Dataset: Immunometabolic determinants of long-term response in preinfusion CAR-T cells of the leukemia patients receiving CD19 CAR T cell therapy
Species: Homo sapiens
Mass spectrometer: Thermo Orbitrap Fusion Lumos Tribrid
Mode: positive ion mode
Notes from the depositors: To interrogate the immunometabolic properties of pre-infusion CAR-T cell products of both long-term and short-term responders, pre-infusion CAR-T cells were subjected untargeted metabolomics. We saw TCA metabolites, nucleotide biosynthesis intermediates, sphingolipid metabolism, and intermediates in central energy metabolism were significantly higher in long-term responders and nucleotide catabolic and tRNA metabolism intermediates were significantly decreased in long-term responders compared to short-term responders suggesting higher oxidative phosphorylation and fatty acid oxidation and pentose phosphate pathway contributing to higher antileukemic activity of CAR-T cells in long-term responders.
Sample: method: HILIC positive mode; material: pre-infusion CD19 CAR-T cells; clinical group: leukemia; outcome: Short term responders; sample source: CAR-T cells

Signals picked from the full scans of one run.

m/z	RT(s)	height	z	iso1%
137.052	280	9.7e4	-	-
403.426	281	2.1e5	-	-
189.123	281	1.8e5	-	-
125.107	282	4.9e5	-	-
706.590	282	2.9e5	1	21
608.392	282	1.3e5	1	40
426.358	282	1.1e5	-	-
559.949	282	8.6e4	-	-
594.376	282	4.0e5	1	48
729.590	282	2.1e5	1	35
138.043	282	1.5e5	-	-
261.003	282	1.0e5	-	-
195.099	283	3.4e5	-	-
218.211	283	5.1e5	-	-
400.342	283	3.2e5	1	28
115.123	283	2.9e5	-	-
717.590	283	1.3e5	-	-
731.604	283	9.8e4	-	-
677.554	283	9.6e4	-	-
184.073	284	3.5e5	-	-
580.361	284	3.3e5	1	37
725.556	284	2.5e5	1	47
78.175	284	2.2e5	-	-
301.285	284	1.3e5	-	-
78.176	284	1.2e5	-	-
701.559	284	9.8e5	1	43
689.559	284	3.7e5	1	48
638.439	284	1.1e5	-	-
675.543	285	9.7e5	1	49
125.107	285	4.3e5	-	-
240.232	285	9.2e4	-	-
75.100	286	3.7e5	-	-
508.376	286	9.6e4	-	-
131.118	286	6.2e5	-	-
152.047	286	2.0e5	-	-
83.060	287	6.3e5	1	6
216.028	287	1.9e5	-	-
117.113	287	8.7e4	-	-
438.298	288	1.2e5	-	-
142.134	289	6.3e5	1	8
115.123	289	3.4e5	-	-
196.181	289	1.7e5	-	-
146.165	289	1.3e5	-	-
502.293	289	1.1e5	-	-
179.035	289	1.3e5	-	-
480.345	289	1.0e5	-	-
162.009	289	9.2e4	-	-
87.092	290	4.2e5	-	-
111.092	291	5.2e5	-	-
422.196	291	2.5e5	-	-
88.112	291	1.8e5	-	-
131.118	291	6.2e5	-	-
218.023	291	9.6e4	-	-
178.283	292	1.5e5	-	-
544.339	292	1.1e5	-	-
546.354	292	9.9e4	-	-
522.355	292	5.3e5	1	29
115.123	292	3.9e5	-	-
302.175	292	1.1e5	-	-
111.092	293	5.4e5	-	-
466.329	293	1.7e5	-	-
510.355	293	1.2e5	-	-
87.092	293	4.1e5	-	-
520.339	293	2.2e5	1	32
518.322	294	1.2e5	-	-
136.095	294	9.7e4	-	-
438.298	294	1.4e5	-	-
651.534	295	1.9e5	1	47
131.118	295	6.6e5	-	-
178.123	295	2.1e5	-	-
653.550	295	2.0e5	1	39
482.361	295	1.3e5	-	-
667.437	295	1.3e5	-	-
341.305	295	8.9e4	-	-
111.092	296	6.1e5	1	8
395.196	296	1.8e5	-	-
599.503	296	1.8e5	1	61
401.207	296	8.7e4	-	-
788.543	297	1.8e5	1	49
210.100	297	9.3e4	-	-
603.534	297	3.2e5	1	50
182.165	297	2.4e5	-	-
601.519	297	2.0e5	1	45
790.558	297	2.0e5	1	44
154.044	297	8.7e4	-	-
129.102	298	4.0e5	-	-
157.134	298	1.4e5	-	-
605.549	298	8.9e4	-	-
146.154	298	3.2e5	-	-
482.324	298	2.4e5	1	25
367.094	298	1.5e5	-	-
762.528	298	8.8e4	1	48
694.465	299	1.0e5	-	-
210.160	300	2.0e5	-	-
236.176	300	1.4e5	-	-
102.091	300	9.8e4	-	-
83.060	301	6.5e5	-	-
101.107	301	4.5e5	-	-
454.293	301	1.4e5	-	-
202.000	301	1.4e5	-	-
176.139	301	9.5e4	-	-
111.092	301	5.4e5	-	-
392.246	301	3.5e5	1	21
666.434	302	4.6e5	1	37
122.096	302	7.8e5	-	-
83.060	302	7.1e5	-	-
125.107	302	5.0e5	1	10
184.003	302	2.1e5	-	-
538.164	302	1.9e5	-	-
124.076	302	1.7e5	-	-
113.046	302	1.1e5	-	-
223.926	302	9.3e4	-	-
128.118	303	6.8e5	-	-
129.102	303	5.6e5	-	-
175.985	303	1.6e5	-	-
337.143	303	6.9e5	-	-
196.144	303	2.3e5	-	-
159.970	303	1.5e5	-	-
211.144	303	9.1e4	-	-
99.092	304	2.9e5	-	-
201.976	304	1.7e5	-	-
262.191	304	1.5e5	-	-
352.215	304	1.0e5	-	-
131.118	304	7.5e5	-	-
267.207	304	1.6e5	-	-
205.004	305	1.1e5	-	-
310.168	305	1.1e5	-	-
144.113	306	6.9e5	-	-
324.184	306	1.7e5	-	-
408.180	306	1.6e5	-	-
204.020	306	1.0e5	-	-
186.160	306	9.3e4	-	-
202.994	306	1.6e5	-	-
652.418	306	1.3e5	-	-
139.988	307	6.1e5	-	-
122.081	307	4.9e5	-	-
157.975	307	4.0e5	-	-
158.012	307	4.0e5	-	-
359.125	307	3.9e5	1	19
100.087	307	1.9e5	-	-
137.107	307	1.5e5	-	-
175.001	307	1.4e5	-	-
116.107	307	1.3e5	-	-
245.186	307	1.3e5	-	-
261.078	307	9.8e4	-	-
330.098	307	9.2e4	-	-
120.081	307	2.9e5	-	-
165.051	307	2.5e5	-	-
106.086	307	2.3e5	-	-
200.023	307	2.2e5	-	-
197.128	307	2.0e5	-	-
247.108	307	2.0e5	-	-
386.124	307	1.4e5	-	-
338.145	307	1.1e5	-	-
131.081	307	1.1e5	-	-
112.087	307	1.0e5	-	-
288.088	307	1.0e5	-	-
100.112	307	1.0e5	-	-
211.012	307	8.7e4	-	-
87.092	308	5.6e5	-	-
125.107	308	4.4e5	-	-
152.071	308	3.8e5	-	-
88.076	308	2.1e5	-	-
186.993	308	1.9e5	-	-
241.204	308	1.7e5	2	38
165.139	308	1.6e5	-	-
121.076	308	1.4e5	-	-
278.105	308	1.3e5	-	-
372.979	308	1.3e5	-	-
177.139	308	1.3e5	-	-
154.086	308	1.2e5	-	-
396.979	308	1.1e5	-	-
174.957	308	9.8e4	-	-
89.035	308	8.8e4	-	-
129.102	308	8.6e5	1	6
131.118	308	8.5e5	-	-
71.060	308	6.5e5	-	-
143.118	308	3.0e5	-	-
73.076	308	1.6e5	-	-
432.180	308	1.0e5	-	-
214.984	308	8.9e4	-	-
182.165	309	2.4e5	-	-
200.968	309	1.2e5	-	-
182.081	310	1.3e5	-	-
156.984	310	1.8e5	-	-
112.050	311	2.2e5	-	-
269.088	311	2.0e5	-	-
503.909	311	1.2e5	-	-
197.988	311	1.1e5	-	-
581.886	311	9.4e4	-	-
159.047	311	8.5e4	-	-
236.176	312	1.5e5	-	-
128.082	313	9.2e4	-	-
87.092	313	4.5e5	-	-
187.108	313	1.7e5	-	-
95.060	314	2.2e5	-	-
129.102	315	6.3e5	-	-
131.118	316	6.6e5	-	-
170.129	316	2.9e5	-	-
347.954	316	2.4e5	-	-
269.976	316	1.7e5	-	-
425.931	316	1.2e5	-	-
178.283	316	1.4e5	-	-
365.550	317	1.1e5	-	-
131.118	317	6.5e5	-	-
156.113	317	3.7e5	1	8
95.060	317	2.6e5	-	-
98.071	317	2.4e5	-	-
83.060	318	6.5e5	-	-
127.087	319	4.3e5	-	-
90.091	319	2.3e5	-	-
74.098	319	2.0e5	-	-
196.144	319	1.3e5	-	-
166.086	319	1.0e5	-	-
87.092	320	4.3e5	-	-
102.091	320	8.7e4	-	-
122.096	320	8.0e5	-	-
130.159	321	7.8e5	-	-
73.076	321	1.2e5	-	-
114.102	323	1.1e5	-	-
83.060	323	6.1e5	-	-
138.049	323	2.5e5	-	-
684.203	323	1.1e5	-	-
347.954	324	2.3e5	-	-
117.113	324	1.9e5	-	-
503.908	324	1.1e5	-	-
129.102	324	5.1e5	-	-
90.091	325	2.5e5	-	-
117.113	325	2.4e5	-	-
176.139	325	1.1e5	-	-
327.141	326	2.7e5	1	17
153.090	326	1.3e5	-	-
131.118	327	6.6e5	-	-
178.285	327	1.7e5	-	-
97.076	328	3.0e5	-	-
138.043	328	1.1e5	-	-
122.096	329	8.0e5	-	-
131.118	329	6.9e5	-	-
83.060	329	5.6e5	-	-
87.092	329	3.7e5	-	-
96.044	329	2.7e5	-	-
178.284	329	2.4e5	-	-
174.160	329	1.1e5	-	-
130.159	330	5.3e5	-	-
283.050	330	5.2e5	-	-
393.051	330	2.2e5	-	-
289.041	330	1.7e5	-	-
89.035	330	1.5e5	-	-
337.052	330	1.2e5	-	-
101.071	332	7.8e5	1	5
179.041	333	1.0e6	-	-
177.044	333	1.0e6	-	-
287.044	333	5.2e5	-	-
553.059	333	5.0e5	-	-
181.038	333	2.9e5	-	-
607.060	333	2.0e5	-	-
710.071	333	1.7e5	-	-
606.062	333	1.5e5	-	-
114.102	333	1.2e5	-	-
472.556	333	1.1e5	-	-
341.046	333	1.0e5	-	-
662.061	333	9.3e4	-	-
419.552	333	8.7e4	-	-
121.084	335	3.7e5	-	-
471.556	335	9.2e4	-	-
285.047	335	9.2e5	-	-
340.047	335	8.3e5	-	-
552.060	335	6.9e5	-	-
554.057	335	4.7e5	-	-
336.053	335	4.7e5	-	-
707.075	335	4.4e5	-	-
446.054	335	4.2e5	-	-
347.954	335	3.9e5	1	21
499.057	335	3.5e5	-	-
551.062	335	3.4e5	-	-
339.049	335	3.2e5	-	-
342.044	335	3.0e5	-	-
555.055	335	2.8e5	-	-
96.044	335	2.8e5	-	-
721.055	335	2.6e5	-	-
444.057	335	2.6e5	-	-
497.060	335	2.5e5	-	-
550.063	335	2.5e5	-	-
501.054	335	2.5e5	-	-
425.931	335	2.2e5	-	-
391.054	335	2.2e5	-	-
605.063	335	2.1e5	-	-
448.051	335	2.0e5	1	20
556.054	335	1.9e5	1	39
660.063	335	1.7e5	-	-
365.550	335	1.7e5	-	-
209.113	335	1.6e5	-	-
658.067	335	1.6e5	-	-
445.055	335	1.5e5	-	-
608.059	335	1.4e5	-	-
366.549	335	1.4e5	-	-
71.037	335	1.2e5	-	-
364.552	335	1.1e5	-	-
232.044	335	1.1e5	-	-
609.057	335	1.1e5	-	-
603.066	335	1.1e5	1	59
503.051	335	1.1e5	-	-
230.047	335	1.0e5	-	-
162.111	335	1.0e5	-	-
395.048	335	1.0e5	-	-
656.069	335	1.0e5	-	-
367.547	335	9.7e4	-	-
552.560	335	9.4e4	1	54
495.062	335	9.2e4	-	-
442.060	335	9.0e4	-	-
79.229	335	8.9e4	-	-
418.553	335	8.7e4	-	-
178.284	336	3.1e5	-	-
207.113	336	2.4e5	-	-
104.113	336	1.5e5	-	-
134.117	336	1.4e5	-	-
246.170	336	1.2e5	-	-
88.076	336	3.2e5	-	-
127.087	336	3.1e5	-	-
98.071	336	2.2e5	-	-
120.081	336	1.8e5	-	-
156.113	337	3.6e5	1	7
97.076	337	3.3e5	-	-
104.102	337	1.6e5	-	-
127.087	338	3.8e5	-	-
170.129	338	2.4e5	-	-
122.096	339	6.8e5	-	-
83.060	339	5.6e5	-	-
88.076	339	3.9e5	-	-
96.044	339	2.8e5	-	-
197.988	339	1.0e5	-	-
152.057	339	1.0e6	1	5
269.976	339	4.0e5	-	-
258.976	339	1.2e5	-	-
199.009	339	9.4e4	-	-
130.159	340	9.7e5	-	-
152.071	340	5.0e5	1	10
97.076	340	4.5e5	1	7
95.060	340	2.5e5	-	-
197.128	340	1.4e5	-	-
364.142	340	1.2e5	-	-
182.081	340	1.2e5	-	-
178.986	340	1.2e5	-	-
166.086	340	1.0e5	-	-
288.253	340	9.6e4	-	-
105.066	340	8.8e4	-	-
337.143	341	5.6e5	1	16
207.017	341	2.9e5	-	-
122.081	341	2.6e5	-	-
100.076	341	2.5e5	-	-
408.180	341	2.3e5	1	24
111.055	341	2.1e5	-	-
165.991	341	1.8e5	-	-
503.908	341	1.5e5	-	-
247.094	341	1.4e5	-	-
328.124	341	1.4e5	-	-
506.216	341	1.1e5	-	-
209.013	341	1.0e5	-	-
154.086	341	1.0e5	-	-
479.217	341	9.6e4	-	-
581.886	341	9.4e4	1	46
284.099	341	9.1e4	-	-
346.132	341	8.7e4	-	-
96.922	341	9.3e4	-	-
81.045	342	2.9e5	-	-
359.125	342	2.2e5	1	21
208.934	342	1.4e5	-	-
229.004	342	1.2e5	-	-
182.109	342	1.1e5	-	-
230.916	342	9.5e4	-	-
333.079	342	8.9e4	-	-
193.002	342	2.9e5	-	-
80.948	342	2.3e5	-	-
194.997	342	1.3e5	-	-
200.968	342	1.3e5	-	-
214.984	342	9.6e4	-	-
186.953	342	9.2e4	-	-
176.139	343	2.7e5	-	-
95.060	345	2.3e5	-	-
197.033	345	1.5e5	-	-
437.177	345	1.1e5	-	-
117.113	346	7.3e5	1	6
153.090	346	7.2e5	1	5
173.033	346	5.3e5	-	-
156.007	346	3.1e5	-	-
214.060	346	2.0e5	-	-
175.029	346	1.8e5	-	-
531.206	346	1.8e5	1	14
237.047	346	1.5e5	-	-
247.120	346	1.3e5	-	-
291.108	346	1.2e5	-	-
343.147	346	1.2e5	-	-
341.150	346	1.2e5	-	-
529.209	346	1.1e5	-	-
158.002	346	1.0e5	-	-
435.179	346	9.7e4	-	-
117.019	346	9.5e4	-	-
131.118	347	8.0e5	-	-
112.050	347	2.3e5	-	-
178.285	347	1.1e5	-	-
